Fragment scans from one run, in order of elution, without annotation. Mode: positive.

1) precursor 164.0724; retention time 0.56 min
strong (>30%): 120.0802
medium (5-30%): 131.0486 164.0694
weak (<5%): 103.0371 127.0758 140.0352 145.0756 153.0224 162.0533

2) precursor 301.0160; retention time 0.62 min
strong (>30%): 186.0896 221.0591
medium (5-30%): 151.0401 185.0804 204.0328 219.0454 222.0712 223.0596 301.0138
weak (<5%): 107.0576 133.0598 184.0690 187.0932

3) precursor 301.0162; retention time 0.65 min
strong (>30%): 221.0581
medium (5-30%): 185.0807 186.0904 187.0923 204.0329 219.0432 222.0605 223.0586 301.0152
weak (<5%): 146.0729

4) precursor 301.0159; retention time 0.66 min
strong (>30%): 221.0590
medium (5-30%): 185.0807 186.0910 222.0599 223.0555 301.0161
weak (<5%): 187.0925 204.0301 219.0410

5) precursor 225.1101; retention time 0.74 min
strong (>30%): 225.1092
medium (5-30%): 87.0353 119.0246 135.0802 149.1002 151.0705 161.0602 164.0656 178.0700 186.9929 206.0795 206.1161 209.0333 220.9915

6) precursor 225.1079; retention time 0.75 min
strong (>30%): 206.0802 225.1119
medium (5-30%): 109.0970 120.0520 125.0567 125.0984 136.0506 161.0831 173.1046 180.1220 182.1270 206.0474 208.0755 219.0116

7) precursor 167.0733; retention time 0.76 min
strong (>30%): 167.0702
medium (5-30%): 84.9567 93.0707 96.0601 109.0628 120.0790 121.0549 121.1039 125.0598 127.0024 137.0236 143.0311 144.0301 150.0555

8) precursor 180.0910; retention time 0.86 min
strong (>30%): 171.0866 180.0915
medium (5-30%): 83.0509 100.0402 105.0366 106.0664 125.0972 135.0840 143.1020 145.0518 162.0744 168.0595 171.0116 173.0491

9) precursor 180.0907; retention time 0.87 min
strong (>30%): 162.0801 171.0859 180.0908
medium (5-30%): 95.0484 123.0126 127.0087 143.1155 144.0640 154.0382 155.0269 161.0592 163.0750 173.0814 176.9125

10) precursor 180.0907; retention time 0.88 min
strong (>30%): 171.0857 180.0931
medium (5-30%): 123.0084 135.0585 144.1088 156.0625 162.0816
weak (<5%): 85.0646 96.0446 109.0356 124.0388 127.0539 159.0695 161.0562

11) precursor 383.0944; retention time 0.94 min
strong (>30%): 225.1115 383.0954
medium (5-30%): 103.0377 158.0415 169.1200 171.0781 183.1007 184.1021 188.0720 221.0442 223.0528 223.0977 305.1636 381.1682

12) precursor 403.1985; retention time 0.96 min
strong (>30%): 223.1333
medium (5-30%): 145.1033 163.1106 173.1186 177.0634 187.1107 205.1223 224.1431 241.1452 243.0820 245.0669 326.1509 357.1468 401.1669

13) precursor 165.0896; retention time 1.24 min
strong (>30%): 123.0810
medium (5-30%): 95.0852 109.0664 147.0749 149.0989 165.0894
weak (<5%): 102.0634 119.0825 122.0155 137.0947 147.0500 148.1076 152.0482

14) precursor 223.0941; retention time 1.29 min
strong (>30%): 223.0953
weak (<5%): 97.0293 97.0593 127.0388 137.1162 145.1009 159.0449 163.0302 166.9991 187.0869 199.0338 202.0472 205.0903 210.1113

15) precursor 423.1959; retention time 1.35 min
strong (>30%): 223.0946 225.1091
medium (5-30%): 224.0975 291.0806
weak (<5%): 137.0608 148.0463 171.1165 200.1039 207.1015 226.1142 256.0907 266.0004 299.0800 335.0313

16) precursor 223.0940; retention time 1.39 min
strong (>30%): 223.0941
weak (<5%): 113.0599 121.0743 125.0554 125.0969 130.0474 132.0393 165.0902 193.0180 193.0776 195.9684 205.1173 207.0490 213.0787

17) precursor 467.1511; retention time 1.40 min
strong (>30%): 267.1196 467.1516
medium (5-30%): 155.0687 185.0549 223.0949 226.1109 227.0932 243.1077 265.1182 266.1104 267.0821 267.1519 269.0999 283.1584

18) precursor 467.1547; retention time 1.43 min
strong (>30%): 223.0916 267.1198 467.1512
medium (5-30%): 133.0546 161.0755 167.0713 265.1053 267.1629 268.1300 269.1384 271.1170 305.1007 326.1289 392.1174

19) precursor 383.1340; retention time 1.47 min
strong (>30%): 183.1005 223.0899 383.1334
medium (5-30%): 121.0621 160.0658 165.0915 171.1410 177.1015 178.1180 225.0952 239.1015 252.9922 273.0774 366.9824

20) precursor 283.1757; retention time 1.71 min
strong (>30%): 89.0602 133.0868
medium (5-30%): 138.0650 151.0486 158.0241 161.0954 177.1158 178.1146 195.1216 225.1107 239.1418 265.1455 267.1201 281.1366

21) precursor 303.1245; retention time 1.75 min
strong (>30%): 137.0593
medium (5-30%): 138.0629
weak (<5%): 273.1132

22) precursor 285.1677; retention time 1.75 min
strong (>30%): 125.0628 151.0325 181.0434 253.0866 283.1519
medium (5-30%): 129.9542 157.0822 195.0838 211.0200 211.0744 247.1313 249.1951 267.1544 271.1651

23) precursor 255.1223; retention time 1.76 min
strong (>30%): 255.1203
medium (5-30%): 125.0583 151.0719 151.1171 162.0529 169.0262 181.0871 193.1307 198.9864 200.1252 205.0859 214.9799 233.0167 239.1559

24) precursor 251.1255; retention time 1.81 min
strong (>30%): 251.1246
medium (5-30%): 177.1129
weak (<5%): 99.0465 132.0550 139.0473 143.0847 149.0582 153.0928 162.0965 165.0870 178.0672 201.0194 217.1005 232.1095

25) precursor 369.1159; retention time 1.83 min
strong (>30%): 369.1185
medium (5-30%): 202.0999
weak (<5%): 145.0866 146.0200 150.0572 165.0051 171.0993 209.0746 291.0674 292.1106 322.1404 344.0678 345.1400 367.1659

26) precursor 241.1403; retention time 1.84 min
strong (>30%): 241.1419
medium (5-30%): 88.0743 107.0794 123.0207 124.9907 134.0843 143.0705 156.0440 181.0400 188.9208 197.0690 207.1401 211.0780 223.0935

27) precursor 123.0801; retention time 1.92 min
strong (>30%): 95.0864 123.0783
medium (5-30%): 79.0546 97.0972
weak (<5%): 81.0683

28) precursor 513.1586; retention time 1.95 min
strong (>30%): 513.1598
medium (5-30%): 180.0768 184.0738 185.1491 186.0843 251.1239 285.0540 291.0267 325.1652 350.1190 378.7105 420.1366 451.1601 498.2618

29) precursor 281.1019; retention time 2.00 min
strong (>30%): 223.0540 259.0621 263.0913 268.0714 281.1060
medium (5-30%): 127.0397 153.0527 182.0552 185.0805 197.0778 204.0768 221.0819 232.0544 264.0915

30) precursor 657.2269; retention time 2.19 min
strong (>30%): 156.0116 271.0311
medium (5-30%): 272.0366 273.0302
weak (<5%): 207.1348

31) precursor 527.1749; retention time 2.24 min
strong (>30%): 281.1340 283.1494 527.1767
medium (5-30%): 165.0934 205.0434 220.0662 249.1099 265.1403 267.1590 268.1685 271.0306 284.1588 331.1199 465.1692

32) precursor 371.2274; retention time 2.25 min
strong (>30%): 89.0598 133.0851 177.1134 371.2308
medium (5-30%): 119.0481 151.0943 239.1534 283.1782 369.1869
weak (<5%): 134.0904 167.0775 311.1906 369.1205 369.1511

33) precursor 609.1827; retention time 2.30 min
strong (>30%): 265.1440 609.1823
medium (5-30%): 159.0808 181.0503 193.0876 219.1391 247.1242 266.1483 281.1412 283.1546 307.1562 323.1486 351.1746 607.2077

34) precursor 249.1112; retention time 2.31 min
strong (>30%): 249.1099
medium (5-30%): 75.0470 107.0448 109.0636 139.0512 141.0641 144.0610 153.0980 159.0789 163.1035 170.0702 189.0907 193.0780 232.1346

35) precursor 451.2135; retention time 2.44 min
strong (>30%): 451.2162
medium (5-30%): 137.0605 209.1171 265.1425 266.1448 347.0907 393.2113
weak (<5%): 181.0479 211.0963 266.1188 273.1441 391.1177 421.1922 433.1662

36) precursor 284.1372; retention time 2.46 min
strong (>30%): 156.0113
medium (5-30%): 92.0487 108.0445 157.0156 205.0906 265.1454
weak (<5%): 196.0800 204.0826 205.1221 211.0976

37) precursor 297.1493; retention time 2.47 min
strong (>30%): 133.0647 177.0918 199.0760 211.0740 237.0937 279.1371 295.1517
medium (5-30%): 125.0605 155.0719 185.0990 197.0571 200.0941 253.1181 280.1371

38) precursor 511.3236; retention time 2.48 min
strong (>30%): 267.1567
medium (5-30%): 156.0105 181.0487 265.1390 268.1599 285.0202
weak (<5%): 137.0585 167.0725 225.1496 266.1460

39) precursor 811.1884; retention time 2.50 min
strong (>30%): 156.0104 285.0208
medium (5-30%): 181.0528 286.0201 287.0153 289.0160 313.1134 316.1239 338.1540 467.2495 525.1894 531.1545 755.2623
weak (<5%): 155.9834

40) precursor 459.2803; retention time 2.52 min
strong (>30%): 89.0598 133.0845 177.1122 459.2827
medium (5-30%): 90.0615 134.0885 217.1595 221.1378 231.0607 263.1287 328.1906 353.2116 415.2569 457.2126

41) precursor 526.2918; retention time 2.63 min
strong (>30%): 181.0487 526.2921
medium (5-30%): 185.0787 199.0603 219.1005 325.0952
weak (<5%): 151.0394 169.0493 189.0940 267.1592 281.1374 343.0955 344.1101 524.2681

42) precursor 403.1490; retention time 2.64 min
strong (>30%): 113.0704
medium (5-30%): 114.0763 147.0464 153.0564 162.0643 167.0698 181.0519 191.0683 203.1086 217.0778 225.0728 227.1601 229.0906 329.1093

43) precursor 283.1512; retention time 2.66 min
strong (>30%): 123.0410 283.1513
medium (5-30%): 108.0414 113.0585 121.0264 133.0814 161.0976 167.0686 168.1113 207.0982 225.1101 247.1468 264.1349 281.1383

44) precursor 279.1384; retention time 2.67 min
strong (>30%): 237.0879 243.1602 279.1342
medium (5-30%): 132.0907 167.1063 191.0827 199.0761 219.0793 223.0782 223.1157 238.0894 251.1083 258.0864 261.1280

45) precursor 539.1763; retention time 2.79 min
strong (>30%): 181.0496 267.1560
medium (5-30%): 137.0583 182.0556 197.0809 199.0616 268.1606 293.1377 295.1537 325.0947 343.1017 375.1445 537.2889
weak (<5%): 151.0374

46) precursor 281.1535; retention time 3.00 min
strong (>30%): 107.0487 133.0632 147.0801 268.0940 281.1562
medium (5-30%): 108.0489 134.0667 145.0659 161.0947 183.1073 185.0480 187.1122 188.1159 265.0723

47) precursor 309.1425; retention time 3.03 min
strong (>30%): 291.1323 309.1460
medium (5-30%): 95.0485 99.0786 165.0673 165.0919 209.1152 275.2003 289.1790 292.1358 293.1366 307.1506
weak (<5%): 93.0684 273.1262

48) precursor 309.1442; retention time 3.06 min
strong (>30%): 291.1364 309.1467
medium (5-30%): 121.0359 292.1396 307.1498
weak (<5%): 81.0696 109.0955 121.0601 125.0921 127.0755 153.0871 209.1159 273.1364 291.1921

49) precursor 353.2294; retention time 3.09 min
strong (>30%): 353.2297
medium (5-30%): 156.0109 285.0179 335.2210 351.1760 351.2094
weak (<5%): 99.0434 108.0448 161.0953 175.1145 182.0467 200.0591 319.1901 335.1781

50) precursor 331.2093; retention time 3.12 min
strong (>30%): 331.2089
medium (5-30%): 329.1957
weak (<5%): 139.0721 149.0932 159.0262 165.0924 169.0782 181.0501 204.1394 271.9423 279.1946 295.1498 311.1349 315.1651

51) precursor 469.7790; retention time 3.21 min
strong (>30%): 89.0596 133.0840 177.1112 450.2843 461.2632 467.2586
medium (5-30%): 143.1092 166.0898 188.1020 209.1207 210.1138 221.1407 269.0999 468.2642

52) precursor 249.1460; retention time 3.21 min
strong (>30%): 249.1473
weak (<5%): 133.1012 152.0777 153.0487 155.0883 163.0999 166.0876 167.1053 177.0788 202.1645 203.0703 215.1152 232.1333 240.1215

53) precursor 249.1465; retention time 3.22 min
strong (>30%): 249.1455
weak (<5%): 81.0693 119.0855 133.0981 135.0854 144.1076 146.0710 167.0359 189.1105 209.1470 212.0681 230.1120 236.1079 240.1336

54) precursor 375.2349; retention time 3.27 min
strong (>30%): 375.2351
medium (5-30%): 319.1436 373.2194
weak (<5%): 95.0844 141.0905 149.0961 153.0583 159.0788 176.1168 199.0605 231.1258 293.2252 341.0903 373.1667

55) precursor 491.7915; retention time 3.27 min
strong (>30%): 89.0587 133.0859 144.0782 166.0855 177.1132 188.1030 210.1174 221.1409 232.1288 243.1508 483.2756 483.7842
medium (5-30%): 267.1541 353.2259

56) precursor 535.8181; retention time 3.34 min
strong (>30%): 89.0594 133.0844 166.0943 177.1140 188.1031 210.1194 232.1296 254.1417 524.8318 527.3073 527.8113 533.2762 534.2726 535.8143

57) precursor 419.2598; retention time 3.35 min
strong (>30%): 419.2612
medium (5-30%): 417.1910 417.2185
weak (<5%): 123.0799 131.0820 171.1028 189.1151 273.1686 308.1852 319.1238 321.0746 401.2213 404.1961 417.1501

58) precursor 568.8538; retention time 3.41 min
strong (>30%): 184.0720
medium (5-30%): 89.0607 117.0908 133.0853 166.0890 177.1122 199.1262 221.1355 566.2431 567.3019
weak (<5%): 87.0440 185.0781 276.1556 568.8474

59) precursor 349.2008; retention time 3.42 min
strong (>30%): 349.1961
weak (<5%): 93.0676 95.0841 125.0963 153.0942 161.0848 175.0699 207.1032 249.1058 312.1902 314.1702 331.1830 347.1475 347.1796

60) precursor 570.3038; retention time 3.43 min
strong (>30%): 184.0741 570.3024
medium (5-30%): 89.0586 103.0394 133.0849 166.0893 177.1130 185.0768 199.1251 567.3094 568.2865 568.3199
weak (<5%): 86.0933 552.3322

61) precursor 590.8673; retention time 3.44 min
strong (>30%): 89.0588 133.0851 177.1130 589.3097
medium (5-30%): 87.0467 155.0997 166.0927 188.1011 221.1384 232.1344 243.1543 265.1692 283.1678 295.6949

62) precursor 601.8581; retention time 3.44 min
strong (>30%): 89.0597 133.0875 166.0900 177.1104 210.1147 221.1379 232.1283 254.1443 590.8659 591.3672 593.3397 593.8450 599.8837 600.3057

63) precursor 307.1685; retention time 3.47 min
strong (>30%): 107.0479 131.0489 133.0632 213.1268 307.1657
medium (5-30%): 101.0606 108.0475 135.0791 143.0712 153.0877 155.1044 173.0951 187.1109 251.1619

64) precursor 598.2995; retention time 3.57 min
strong (>30%): 184.0734 598.2992
medium (5-30%): 124.9978 185.0754 595.3480

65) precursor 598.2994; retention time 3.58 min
strong (>30%): 184.0733 598.2994
medium (5-30%): 125.0002 299.1155 323.1847 595.3490
weak (<5%): 185.0743 186.0797 324.1596 596.2722 596.3240 596.3659

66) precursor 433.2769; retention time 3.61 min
strong (>30%): 433.2758
medium (5-30%): 287.1523
weak (<5%): 95.0520 99.0416 141.0882 205.0893 235.0938 261.0807 413.2227 415.2100 416.2550 431.1664 431.2016 431.2439

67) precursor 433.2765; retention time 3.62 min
strong (>30%): 433.2763
medium (5-30%): 431.2021
weak (<5%): 121.0646 137.1042 167.0698 174.1044 181.0495 186.0925 209.1119 319.1520 397.2313 417.2654 418.2832 431.2644

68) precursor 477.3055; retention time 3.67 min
strong (>30%): 477.3027
medium (5-30%): 121.1012 475.2271 475.2685
weak (<5%): 207.1015 217.1453 243.1319 352.1926 403.2549 413.1967 443.2684 460.2763 474.2531 475.3021

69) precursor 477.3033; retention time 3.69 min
strong (>30%): 251.1630 477.2999
medium (5-30%): 249.1477 251.1330 252.1656 475.2569
weak (<5%): 95.0481 127.1193 207.1444 247.1332 249.1111 253.1573 425.2391 458.6640

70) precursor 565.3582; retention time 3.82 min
strong (>30%): 563.2798 563.3472 565.3596
medium (5-30%): 151.0756 167.0645 184.0724 185.0753 245.1417 267.1559 369.1464 385.1233 531.2955 562.2982 562.3364

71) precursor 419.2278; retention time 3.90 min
strong (>30%): 125.0962 157.0857 213.1126 227.1280 231.1224 245.1373 383.2047 401.2154
medium (5-30%): 83.0835 171.1039 175.0961 246.1424 286.1274 417.2347

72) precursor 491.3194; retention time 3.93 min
strong (>30%): 491.3192
medium (5-30%): 489.2553
weak (<5%): 99.0440 204.1337 250.1157 259.0966 265.1171 294.1809 319.1861 333.1896 423.1827 439.2358 475.2988 488.2505

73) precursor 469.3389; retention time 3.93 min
strong (>30%): 117.0906 175.1332 467.2632
medium (5-30%): 123.0420 133.1003 149.0980 167.1131 175.0749 233.1756 235.1733 251.1233 409.1939 418.2717 469.3384

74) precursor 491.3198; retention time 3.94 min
strong (>30%): 491.3183
medium (5-30%): 489.2503
weak (<5%): 123.0826 139.1129 163.0779 167.1039 181.1234 247.1435 291.1552 294.1678 335.1453 361.1502 488.2451 488.2968

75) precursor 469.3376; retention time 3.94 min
strong (>30%): 117.0897 175.1317 251.1267 467.2615 469.3354
medium (5-30%): 103.0793 123.0802 139.0725 155.1110 233.1769 243.0264 267.1479 425.2358 467.2224

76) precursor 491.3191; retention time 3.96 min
strong (>30%): 491.3197
medium (5-30%): 133.0989 489.2485
weak (<5%): 127.0775 153.0947 171.1008 183.1146 207.0578 335.1856 391.2085 393.2191 439.2758 473.2575 488.3340

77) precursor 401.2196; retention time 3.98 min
strong (>30%): 217.1439 245.1389 369.2265 387.2395 401.2143
medium (5-30%): 125.0903 149.1009 153.0838 157.0906 159.1160 171.1025 189.1136 213.1111 399.2131

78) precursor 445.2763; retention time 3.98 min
strong (>30%): 445.2765
medium (5-30%): 407.2698 443.1937
weak (<5%): 123.0791 125.0919 133.1006 149.0562 169.0865 210.1257 227.0569 227.1251 235.0887 369.2179 443.3230

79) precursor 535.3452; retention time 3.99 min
strong (>30%): 535.3422
medium (5-30%): 533.2743 533.3075
weak (<5%): 93.0726 143.1074 163.1111 209.0780 311.1277 335.1824 499.3041 505.1964 515.2524 533.1711 533.2018

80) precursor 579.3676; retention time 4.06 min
strong (>30%): 577.3337 579.3607
medium (5-30%): 176.1014 184.0731 319.1783 461.2500 463.2748 465.2863 576.3151 576.3685
weak (<5%): 199.1033 335.1761 389.1876 504.3196

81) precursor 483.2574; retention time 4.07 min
strong (>30%): 481.2768 483.2583
medium (5-30%): 99.0427 101.0594 121.0618 123.0415 137.1004 167.0760 209.0795 247.1684 359.2288 381.2184 467.3004 480.2300

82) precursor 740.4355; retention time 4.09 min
strong (>30%): 184.0752 740.4343
medium (5-30%): 181.0489 217.0868 250.1138 388.2328 391.2019 403.2524 423.1910 459.2554 737.3806 737.4205 738.3778 738.4171

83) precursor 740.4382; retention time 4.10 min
strong (>30%): 184.0739 740.4283
medium (5-30%): 125.0047 135.0833 183.0798 197.0489 345.1380 395.1992 477.3110 483.2271 541.2721 725.3905 737.4462 738.4091

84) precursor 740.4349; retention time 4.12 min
strong (>30%): 184.0711 740.4264
medium (5-30%): 185.0722 278.1820 301.0926 333.2033 409.2334 415.2242 416.2410 419.2418 455.2278 471.1935 737.4273 738.3862

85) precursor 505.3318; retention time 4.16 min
strong (>30%): 503.2982 505.3321
medium (5-30%): 81.0688 109.0981 183.0986 189.0840 203.1402 227.1357 251.1208 305.1389 375.2521 487.2485 502.2715 503.2585

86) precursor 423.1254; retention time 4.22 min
strong (>30%): 139.1102 285.0210 423.1254
medium (5-30%): 81.0699 130.0152 156.0053 268.1172 286.0249 287.0198 306.1810 365.1556 386.2283 420.2625 421.2308

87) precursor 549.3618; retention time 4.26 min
strong (>30%): 549.3599
medium (5-30%): 547.2892 547.3632
weak (<5%): 119.0867 131.0894 151.0330 183.1042 184.0735 207.0976 335.1787 359.1446 513.3255 531.2814 533.2980

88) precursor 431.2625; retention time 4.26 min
strong (>30%): 431.2607
medium (5-30%): 227.1306
weak (<5%): 109.1044 123.0813 228.1302 252.1987 316.1276 371.2316 394.2286 394.2672 395.2791 415.2358 416.2546 425.2544

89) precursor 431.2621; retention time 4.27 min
strong (>30%): 431.2613
weak (<5%): 131.0839 175.0775 179.1058 227.1275 245.1369 251.1302 329.1401 371.1791 373.1876 395.2797 415.2274 429.2148 429.2571

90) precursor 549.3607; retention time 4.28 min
strong (>30%): 549.3608
medium (5-30%): 547.2447 547.3046
weak (<5%): 184.0717 209.1153 245.1361 277.1442 285.1024 307.1508 335.1766 353.1924 391.2472 409.2227 546.3139

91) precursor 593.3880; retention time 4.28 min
strong (>30%): 593.3875
medium (5-30%): 403.2155 591.3138 591.3710
weak (<5%): 135.0807 167.0683 233.1137 353.1997 379.2050 437.2465 573.3051 573.3481 590.3370 590.3900
